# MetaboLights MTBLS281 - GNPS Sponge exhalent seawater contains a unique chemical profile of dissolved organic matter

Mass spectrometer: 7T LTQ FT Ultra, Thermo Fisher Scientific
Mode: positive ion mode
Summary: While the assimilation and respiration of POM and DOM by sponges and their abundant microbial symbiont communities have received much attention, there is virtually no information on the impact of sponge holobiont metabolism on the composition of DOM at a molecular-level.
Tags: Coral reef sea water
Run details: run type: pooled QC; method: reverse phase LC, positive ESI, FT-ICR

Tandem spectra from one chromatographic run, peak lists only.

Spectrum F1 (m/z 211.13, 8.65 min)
m/z         norm. int.
94.928      9
98.974      5
108.949     7
135.047     4
147.043     5
148.907     5
150.939     23
152.119     5
152.975     17
164.948     18
165.895     4
167.176     5
168.078     8
168.987     24
175.051     10
179.081     6
183.096     13
193.060     100
193.917     8

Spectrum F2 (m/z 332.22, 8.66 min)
m/z         norm. int.
146.006     5
190.153     8
201.032     9
204.225     5
228.114     4
244.081     4
245.129     5
258.181     5
270.161     6
272.060     9
273.001     5
274.131     7
286.166     30
288.194     100
289.139     7
296.240     7
304.218     5
314.068     91
315.172     23

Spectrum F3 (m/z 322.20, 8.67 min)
m/z         norm. int.
206.055     11
224.113     6
260.149     12
262.139     6
268.101     4
276.162     12
278.176     19
286.164     27
294.119     5
304.191     100
305.168     11

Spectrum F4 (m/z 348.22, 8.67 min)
m/z         norm. int.
216.116     7
260.224     5
274.150     62
275.180     7
286.144     8
288.142     7
289.181     4
302.054     18
303.155     7
304.135     19
305.185     5
312.139     9
316.089     5
320.091     5
329.359     9
330.147     100
331.138     23

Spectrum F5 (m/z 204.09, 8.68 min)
m/z         norm. int.
125.907     54
137.862     9
144.053     5
148.031     6
154.124     5
162.115     14
168.035     30
176.081     15
186.017     100
186.993     7
189.127     4

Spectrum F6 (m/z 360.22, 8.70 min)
m/z         norm. int.
216.058     7
229.054     8
286.121     4
296.967     5
298.244     4
299.134     4
300.213     7
314.207     15
315.156     8
316.237     21
317.115     7
324.260     11
325.153     11
332.263     6
341.310     12
342.191     100
343.072     38
350.992     6

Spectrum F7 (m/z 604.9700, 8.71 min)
m/z         norm. int.
477.493     5
515.318     4
524.278     5
532.133     4
542.419     7
543.377     12
550.190     6
551.146     8
558.076     7
560.135     15
561.041     26
568.275     22
569.111     15
573.069     8
574.117     5
577.203     5
586.104     93
587.202     100
588.252     16
595.167     9
595.811     8
596.370     4

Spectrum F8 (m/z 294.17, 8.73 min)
m/z         norm. int.
97.983      4
116.913     11
118.899     17
134.091     6
150.029     5
160.958     6
208.092     5
230.006     4
232.043     5
233.002     4
234.090     16
247.124     4
248.096     18
249.097     4
250.210     56
252.075     84
258.156     9
262.132     7
275.154     21
276.154     100
277.057     6

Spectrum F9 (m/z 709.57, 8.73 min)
m/z         norm. int.
582.347     4
629.281     5
637.067     5
647.088     11
655.270     5
663.157     6
664.123     4
665.103     23
666.362     9
672.966     13
673.986     12
677.176     8
681.184     4
691.089     100
692.075     39
700.203     7
701.284     5

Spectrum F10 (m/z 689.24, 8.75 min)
m/z         norm. int.
540.134     4
599.002     4
609.592     5
615.485     4
627.183     8
629.189     6
634.495     4
642.017     6
643.198     5
644.256     19
645.158     16
653.152     15
654.037     5
659.235     6
670.363     44
671.206     100
672.366     15
673.206     5

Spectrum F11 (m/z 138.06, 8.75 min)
m/z         norm. int.
68.978      5
96.028      100
96.894      22
109.954     31
119.893     30
120.888     9

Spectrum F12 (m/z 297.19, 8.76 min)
m/z         norm. int.
236.083     100
237.143     79
278.188     13
279.148     30
280.190     8

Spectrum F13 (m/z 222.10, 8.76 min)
m/z         norm. int.
87.893      12
97.967      4
116.042     8
129.962     17
143.940     5
148.016     57
152.082     6
161.958     6
176.073     10
178.128     5
179.940     11
194.044     13
203.083     19
204.038     100
205.058     6

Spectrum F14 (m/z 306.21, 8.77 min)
m/z         norm. int.
100.006     5
189.135     15
207.155     6
218.213     4
232.133     18
244.057     5
246.185     14
259.101     5
260.137     17
261.124     7
262.205     25
270.170     8
274.193     8
278.089     4
287.149     15
288.151     100
289.127     19
297.704     4

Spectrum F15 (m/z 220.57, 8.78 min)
m/z         norm. int.
161.856     9
163.870     6
170.072     4
174.033     14
174.989     15
176.020     12
177.092     17
177.970     18
179.027     9
188.080     7
191.132     6
192.067     15
193.103     14
202.036     91
203.097     100
204.091     7
205.132     5
206.064     4

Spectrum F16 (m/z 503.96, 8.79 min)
m/z         norm. int.
441.115     7
442.277     8
444.275     7
458.097     5
459.157     14
460.320     16
467.186     8
468.111     14
468.957     10
472.160     7
474.368     4
485.166     63
486.190     100
487.115     14
495.019     6

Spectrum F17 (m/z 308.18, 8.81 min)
m/z         norm. int.
98.116      10
126.051     7
189.032     6
190.050     11
234.092     4
244.159     4
245.121     6
246.189     5
247.191     8
248.147     77
249.183     6
250.238     5
261.239     8
262.207     21
264.104     13
272.220     10
276.169     13
280.206     6
289.151     32
290.141     100
291.128     19
299.157     5

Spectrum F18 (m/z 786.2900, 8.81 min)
m/z         norm. int.
438.897     5
625.724     9
657.946     8
677.474     6
688.049     8
695.072     6
706.309     9
712.391     6
717.761     10
724.219     16
741.152     9
742.408     30
743.360     7
746.032     11
750.165     27
750.925     9
756.298     12
767.539     29
768.259     100
769.316     31
774.431     10
777.114     13

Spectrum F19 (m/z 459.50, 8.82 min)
m/z         norm. int.
396.070     4
397.239     6
398.980     5
400.045     4
413.063     12
414.087     5
415.110     15
416.074     13
423.054     16
424.138     15
426.988     6
429.140     6
431.223     4
432.127     6
441.196     100
442.178     64
443.300     5
449.979     5

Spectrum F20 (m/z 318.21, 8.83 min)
m/z         norm. int.
148.079     17
199.048     8
214.157     4
216.039     4
230.207     5
244.170     4
246.064     5
254.237     4
256.207     7
258.157     7
259.234     8
272.128     32
273.068     7
274.095     14
275.001     4
282.147     11
286.005     4
290.142     5
300.146     100
301.190     21
309.174     6

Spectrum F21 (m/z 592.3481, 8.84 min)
m/z         norm. int.
190.130     5
234.142     20
276.161     12
304.127     16
374.356     21
376.238     17
512.231     5
530.256     10
531.271     7
532.358     32
533.260     8
538.049     5
546.217     5
548.159     17
549.251     10
556.160     9
556.932     13
560.087     5
574.105     100
575.152     44
582.529     6
583.267     5

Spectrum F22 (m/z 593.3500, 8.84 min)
m/z         norm. int.
234.106     9
235.252     6
276.235     8
304.304     9
374.182     9
375.374     8
513.152     9
531.221     8
532.283     20
533.387     13
534.325     5
547.021     6
548.130     8
549.238     23
550.260     7
557.108     19
558.085     13
574.728     23
575.264     100
576.238     36
577.288     5
584.301     6

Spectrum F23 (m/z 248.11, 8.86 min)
m/z         norm. int.
229.059     26
230.042     100

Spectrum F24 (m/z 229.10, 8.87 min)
m/z         norm. int.
98.939      16
125.102     5
126.961     8
141.028     5
144.937     5
151.060     8
151.967     6
167.041     8
168.018     45
168.948     16
169.985     4
183.083     7
184.082     4
184.979     9
186.036     18
186.993     17
192.974     9
194.957     8
200.998     33
210.080     10
210.963     100
212.068     11

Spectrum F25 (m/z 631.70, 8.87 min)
m/z         norm. int.
247.145     5
385.321     7
514.094     4
551.158     7
552.164     6
560.348     5
569.126     8
570.200     8
571.027     5
584.998     8
586.409     5
587.175     21
588.090     12
594.846     5
595.489     13
596.149     19
599.259     5
613.125     100
614.183     78
615.136     11
622.362     10

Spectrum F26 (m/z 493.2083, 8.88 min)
m/z         norm. int.
229.032     26
247.088     100
449.268     6
457.068     6
475.134     41
476.134     8

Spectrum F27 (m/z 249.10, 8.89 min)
m/z         norm. int.
230.060     17
231.018     100

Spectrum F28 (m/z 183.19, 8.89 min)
m/z         norm. int.
73.933      11
100.985     100
141.023     6
141.900     19
155.084     9
165.011     54
165.997     8

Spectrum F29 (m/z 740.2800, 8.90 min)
m/z         norm. int.
494.157     8
532.907     7
652.206     6
658.397     8
660.200     8
678.260     14
685.921     6
693.872     6
694.454     5
695.161     18
695.993     21
704.080     25
704.772     7
705.316     6
709.227     19
710.588     6
712.295     6
717.746     6
719.271     9
721.353     22
722.160     100
723.115     31

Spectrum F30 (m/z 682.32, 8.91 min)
m/z         norm. int.
483.428     5
536.288     6
541.263     4
618.080     6
620.157     5
636.111     7
637.214     8
638.276     22
639.127     8
645.209     7
646.124     16
646.759     5
650.787     8
663.249     22
664.186     100
665.190     20
672.959     11

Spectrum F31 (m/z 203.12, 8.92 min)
m/z         norm. int.
128.951     7
131.026     9
133.019     5
134.921     6
142.971     6
146.125     25
157.035     4
159.042     9
160.097     5
160.941     17
167.155     5
170.947     9
173.109     12
175.002     100
184.931     63
185.909     10
188.128     32

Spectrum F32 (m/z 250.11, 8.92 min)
m/z         norm. int.
190.207     6
194.110     5
204.070     12
206.139     6
208.129     4
222.051     6
231.047     21
232.047     100
232.903     8
250.111     58

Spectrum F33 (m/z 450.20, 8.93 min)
m/z         norm. int.
276.146     12
286.147     6
288.139     6
298.201     4
304.016     7
312.217     6
316.217     7
362.175     4
388.202     11
389.075     7
396.027     9
404.068     8
405.269     11
406.364     15
413.281     7
414.133     19
418.236     5
422.216     6
431.279     35
432.200     100
433.140     36
441.078     9

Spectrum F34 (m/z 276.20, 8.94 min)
m/z         norm. int.
136.054     17
147.917     4
161.965     13
174.022     11
176.028     13
188.021     5
189.089     5
202.193     11
203.220     4
214.105     5
216.118     20
217.144     22
218.074     8
220.166     5
228.144     4
230.155     28
231.123     8
232.131     23
234.096     41
248.159     11
258.083     100
259.082     12

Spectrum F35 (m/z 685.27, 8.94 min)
m/z         norm. int.
582.283     4
605.026     8
623.158     9
626.306     9
638.634     6
640.282     8
641.304     20
642.177     8
643.963     5
648.170     5
649.193     13
650.338     5
654.095     5
665.835     5
666.388     31
667.274     100
668.217     10
676.609     5

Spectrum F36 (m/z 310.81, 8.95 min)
m/z         norm. int.
207.984     20
224.085     6
227.186     30
250.182     21
251.073     7
264.121     17
265.143     10
266.208     13
267.171     8
269.113     6
274.076     11
275.101     9
278.206     8
292.100     100
293.087     48
294.254     15

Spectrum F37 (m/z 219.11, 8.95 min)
m/z         norm. int.
158.968     8
160.989     7
162.183     7
173.024     80
174.112     13
175.083     8
176.015     6
177.059     29
189.171     10
191.009     22
200.113     5
200.972     100
202.056     12

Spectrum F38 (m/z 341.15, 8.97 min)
m/z         norm. int.
99.988      29
242.039     5
276.993     6
279.143     5
280.190     5
295.156     10
296.066     100
297.135     15
305.075     14
309.152     5
313.233     4
322.233     21
323.132     77
324.091     17
332.172     4

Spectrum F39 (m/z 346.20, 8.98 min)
m/z         norm. int.
148.130     5
202.220     6
214.231     5
216.180     10
244.105     4
248.129     7
260.104     6
272.032     8
274.120     8
284.123     18
286.107     6
300.179     33
301.103     8
302.157     20
303.055     6
310.076     13
311.024     11
314.097     4
318.119     6
328.194     100
329.077     30
346.204     32

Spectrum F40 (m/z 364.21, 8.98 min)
m/z         norm. int.
218.242     5
229.149     5
247.121     6
302.207     5
303.134     6
304.142     8
306.054     8
318.203     13
319.201     12
320.187     13
328.155     9
329.029     5
332.080     6
345.250     27
346.177     100
347.132     26
354.960     5

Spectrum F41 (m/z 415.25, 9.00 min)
m/z         norm. int.
132.984     44
176.987     26
221.000     16
239.256     6
265.029     7
309.050     8
327.216     23
341.227     6
351.091     5
353.235     7
356.343     7
369.165     11
370.102     5
371.201     33
372.164     7
379.131     15
380.386     4
388.191     6
396.206     9
397.102     100
398.171     38
406.986     4

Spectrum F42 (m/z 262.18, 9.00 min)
m/z         norm. int.
146.044     6
168.010     6
174.069     8
193.128     12
202.091     6
206.033     4
216.138     31
217.080     4
218.091     6
220.063     7
234.088     5
244.152     100
245.034     7

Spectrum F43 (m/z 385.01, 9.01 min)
m/z         norm. int.
263.039     6
295.133     4
303.200     4
311.231     6
313.223     5
322.320     5
322.970     6
324.302     5
338.192     9
339.113     13
340.168     5
341.249     14
348.124     10
349.071     15
353.106     10
356.026     6
357.110     6
366.214     63
367.156     100
368.147     10
375.739     5

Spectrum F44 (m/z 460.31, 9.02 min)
m/z         norm. int.
414.201     4
415.204     100
416.239     5
441.248     4
442.115     24
443.138     11

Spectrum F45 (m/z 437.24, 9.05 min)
m/z         norm. int.
348.297     4
349.229     4
372.964     7
375.138     5
376.164     5
377.109     8
377.946     5
390.462     6
391.109     10
392.172     7
393.199     23
394.126     10
401.000     19
402.291     5
404.996     5
409.276     7
418.283     29
419.196     100
420.115     32
428.255     5

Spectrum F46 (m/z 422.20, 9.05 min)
m/z         norm. int.
156.043     7
173.116     7
267.241     7
319.264     6
341.172     5
360.189     9
362.119     5
363.093     12
376.124     11
378.124     13
386.140     17
387.152     8
394.196     4
403.294     13
404.116     100
405.063     17
413.398     5

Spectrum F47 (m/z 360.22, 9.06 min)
m/z         norm. int.
216.111     6
229.050     4
286.289     8
298.201     9
299.104     7
301.290     5
314.160     23
315.226     8
316.169     21
317.232     5
324.173     12
325.049     9
332.101     4
341.242     6
342.122     100
343.115     35

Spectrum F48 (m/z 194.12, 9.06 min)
m/z         norm. int.
148.063     33
166.032     8
175.977     100

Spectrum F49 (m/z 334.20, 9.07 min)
m/z         norm. int.
272.108     4
274.061     5
288.133     8
289.067     4
290.149     14
298.214     6
316.131     100
317.138     13

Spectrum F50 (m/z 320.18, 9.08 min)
m/z         norm. int.
246.177     5
258.168     6
260.187     8
274.089     13
276.168     8
284.156     6
292.112     8
302.085     100
303.062     9

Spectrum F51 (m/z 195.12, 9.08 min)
m/z         norm. int.
137.981     7
148.038     15
149.013     28
166.128     4
167.147     11
176.019     38
176.988     100
178.037     5

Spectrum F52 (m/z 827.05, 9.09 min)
m/z         norm. int.
283.197     4
619.304     4
642.523     4
663.592     4
727.199     5
762.306     5
764.313     8
768.947     6
772.577     6
780.987     4
781.794     4
782.414     9
783.246     8
790.215     7
791.102     20
792.221     8
795.408     5
808.237     76
809.096     100
810.306     5

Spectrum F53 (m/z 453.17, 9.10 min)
m/z         norm. int.
321.095     6
338.017     28
390.153     9
394.049     5
407.209     17
408.135     32
409.234     6
410.175     4
416.350     5
417.122     11
418.131     9
425.215     23
434.181     28
435.173     100
436.107     18

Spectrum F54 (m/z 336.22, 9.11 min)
m/z         norm. int.
204.105     4
222.060     5
236.177     4
248.054     5
262.218     5
272.237     7
290.186     16
292.082     8
300.224     21
318.158     100
319.156     9

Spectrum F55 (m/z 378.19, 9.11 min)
m/z         norm. int.
316.098     5
318.184     5
332.124     6
333.181     4
334.172     11
342.197     6
359.272     15
360.171     100
361.196     19

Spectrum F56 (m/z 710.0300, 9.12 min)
m/z         norm. int.
320.010     4
468.141     5
540.358     6
594.365     5
622.410     6
626.562     5
629.963     7
630.659     6
648.312     9
655.162     6
656.167     7
664.284     9
665.162     18
666.555     11
673.188     17
674.218     18
679.811     11
682.316     6
691.245     95
692.322     100
693.266     6
700.495     18

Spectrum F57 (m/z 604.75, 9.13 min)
m/z         norm. int.
506.382     5
524.348     5
540.282     5
542.318     11
543.277     9
551.102     10
558.221     5
559.149     13
560.182     20
561.195     20
568.146     8
569.125     20
582.432     8
586.143     100
587.139     100
588.216     5
595.165     8
595.898     8

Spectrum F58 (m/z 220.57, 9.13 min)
m/z         norm. int.
160.082     5
161.175     5
162.194     4
163.117     4
174.092     24
175.054     17
176.039     18
177.068     18
178.035     19
179.093     6
188.987     6
191.951     8
193.110     19
202.039     100
203.078     83
204.076     11

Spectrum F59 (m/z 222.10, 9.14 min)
m/z         norm. int.
88.023      9
98.026      4
102.030     4
115.982     9
129.988     16
147.990     52
162.023     7
163.070     5
176.067     12
177.168     6
178.070     5
180.222     6
194.041     9
203.071     16
204.028     100
205.119     8

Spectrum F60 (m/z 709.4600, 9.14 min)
m/z         norm. int.
628.942     9
630.377     5
636.503     4
642.851     5
647.233     7
655.134     4
659.173     6
665.322     13
673.140     14
674.199     5
691.075     100
691.869     21
699.833     8

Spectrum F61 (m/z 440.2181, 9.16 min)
m/z         norm. int.
178.087     6
220.048     30
244.133     7
248.069     9
262.045     16
263.045     13
276.161     33
277.172     6
334.246     44
335.124     9
378.122     12
379.227     6
393.348     6
394.060     11
396.117     13
404.178     20
405.175     7
410.191     55
411.304     12
421.259     20
422.162     100
423.123     44

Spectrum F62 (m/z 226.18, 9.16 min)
m/z         norm. int.
163.110     6
166.046     5
180.023     18
208.046     100

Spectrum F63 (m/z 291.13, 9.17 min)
m/z         norm. int.
147.005     7
205.022     6
216.160     12
217.059     14
229.011     5
230.132     4
231.025     6
232.107     18
244.150     5
245.088     31
246.206     8
247.103     10
248.158     6
249.161     5
255.188     5
259.215     5
261.137     7
262.108     6
263.134     28
272.212     24
273.107     100
274.046     9
